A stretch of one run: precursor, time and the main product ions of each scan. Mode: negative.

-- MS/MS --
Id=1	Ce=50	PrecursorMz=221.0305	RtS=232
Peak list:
59.0139: I = 4
154.9466: I = 4
178.9841: I = 34
190.0248: I = 4
201.0711: I = 31
202.0788: I = 100
203.0867: I = 87
221.0309: I = 8

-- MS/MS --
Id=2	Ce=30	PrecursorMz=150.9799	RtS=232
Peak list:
78.9590: I = 74
137.8773: I = 62
149.1011: I = 69
150.9798: I = 100

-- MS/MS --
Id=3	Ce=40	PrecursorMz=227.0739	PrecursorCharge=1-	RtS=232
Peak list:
105.8717: I = 3
110.1090: I = 3
152.9963: I = 11
201.0490: I = 5
201.0710: I = 34
202.0788: I = 100
203.0871: I = 84

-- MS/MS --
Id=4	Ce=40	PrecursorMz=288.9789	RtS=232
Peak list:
153.8596: I = 4
174.9826: I = 4
201.0712: I = 29
202.0788: I = 100
203.0514: I = 4
203.0872: I = 83

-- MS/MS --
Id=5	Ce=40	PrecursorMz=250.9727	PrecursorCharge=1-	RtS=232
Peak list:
78.9591: I = 31
84.9907: I = 7
152.9959: I = 82
174.8590: I = 3
201.0716: I = 40
202.0788: I = 100
203.0865: I = 82
235.2621: I = 4

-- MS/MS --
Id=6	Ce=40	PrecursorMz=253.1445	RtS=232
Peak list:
152.9965: I = 5
201.0715: I = 26
202.0788: I = 100
202.9776: I = 4
203.0868: I = 84
209.1548: I = 14

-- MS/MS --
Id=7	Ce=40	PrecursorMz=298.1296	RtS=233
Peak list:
64.9692: I = 4
74.0245: I = 3
95.0977: I = 4
141.9990: I = 3
201.0715: I = 30
202.0788: I = 100
203.0872: I = 77
298.1301: I = 12

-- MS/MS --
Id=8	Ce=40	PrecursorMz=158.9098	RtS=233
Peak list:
59.0139: I = 100
61.0181: I = 6
114.9201: I = 9

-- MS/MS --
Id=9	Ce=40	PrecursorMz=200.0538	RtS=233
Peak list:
59.0141: I = 14
74.0248: I = 75
118.0510: I = 100
200.0563: I = 6

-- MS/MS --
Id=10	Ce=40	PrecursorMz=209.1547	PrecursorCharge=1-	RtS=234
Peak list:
121.0302: I = 8
181.0094: I = 3
201.0356: I = 3
201.0715: I = 35
202.0788: I = 100
203.0873: I = 75
209.1545: I = 30

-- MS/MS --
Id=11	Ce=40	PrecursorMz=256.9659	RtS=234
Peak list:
59.0139: I = 62
62.9850: I = 3
71.9901: I = 4
201.0722: I = 28
202.0788: I = 100
203.0865: I = 76

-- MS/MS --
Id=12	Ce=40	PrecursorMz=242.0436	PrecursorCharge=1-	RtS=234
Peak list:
61.9886: I = 11
78.9591: I = 30
140.0122: I = 6
152.9960: I = 8
196.0378: I = 7
201.0711: I = 29
202.0788: I = 100
203.0870: I = 82
226.0035: I = 4
242.0436: I = 11

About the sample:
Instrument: Thermo Orbitrap Exploris 120
Sample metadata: run type: pooled QC; chromatography: HILIC; Atlantis Premier BEH Z-HILIC Column (2.1 × 100 mm, 1.7 μm); material: Tumor cells
Data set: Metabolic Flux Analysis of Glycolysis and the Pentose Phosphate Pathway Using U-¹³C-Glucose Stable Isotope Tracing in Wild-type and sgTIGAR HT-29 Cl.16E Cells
